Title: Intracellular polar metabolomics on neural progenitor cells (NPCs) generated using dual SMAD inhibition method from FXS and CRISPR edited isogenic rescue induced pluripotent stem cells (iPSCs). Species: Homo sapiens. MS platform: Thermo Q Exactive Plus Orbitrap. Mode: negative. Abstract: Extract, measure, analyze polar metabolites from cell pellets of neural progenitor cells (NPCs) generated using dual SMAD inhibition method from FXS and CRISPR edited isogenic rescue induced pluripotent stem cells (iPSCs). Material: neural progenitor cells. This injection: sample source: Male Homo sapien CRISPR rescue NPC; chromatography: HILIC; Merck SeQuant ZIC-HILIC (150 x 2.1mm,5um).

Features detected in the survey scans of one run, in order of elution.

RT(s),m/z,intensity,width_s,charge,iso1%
549,340.974,1.6e5,9,-,-
549,495.183,8.7e4,10,-,-
549,136.039,8.5e4,29,-,-
549,157.086,8.0e4,14,-,-
549,175.946,7.9e4,10,-,-
549,96.972,7.6e4,11,-,-
549,366.000,1.3e5,8,-,-
549,508.988,1.1e5,6,-,-
550,416.967,3.7e5,7,1,11
550,237.091,2.2e5,21,-,-
550,458.923,2.1e5,7,1,24
550,476.934,1.7e5,9,-,-
550,196.001,1.4e5,16,-,-
550,372.070,9.9e4,10,-,-
550,322.045,9.8e4,13,-,-
550,268.916,9.3e4,10,-,-
550,163.024,8.8e4,9,-,-
550,278.034,8.3e4,16,-,-
550,481.167,8.3e4,10,-,-
550,550.944,8.1e4,7,-,-
550,154.086,7.9e4,30,-,-
550,440.912,5.5e5,8,1,16
550,384.964,3.7e5,8,1,12
550,258.038,3.3e5,10,1,5
550,357.000,2.3e5,7,1,7
550,243.044,2.2e5,24,-,-
550,422.902,1.8e5,8,1,16
550,247.967,1.7e5,13,-,-
550,397.039,8.3e4,9,-,-
550,450.102,7.3e4,14,-,-
550,536.900,7.3e4,9,-,-
552,80.964,6.1e5,7,-,-
552,460.087,4.0e5,7,1,14
552,184.061,3.5e5,19,-,-
552,166.050,2.6e5,20,-,-
552,154.050,2.2e5,19,-,-
552,122.975,2.1e5,19,-,-
552,203.019,1.9e5,16,-,-
552,111.055,1.4e5,41,-,-
552,136.990,1.2e5,14,-,-
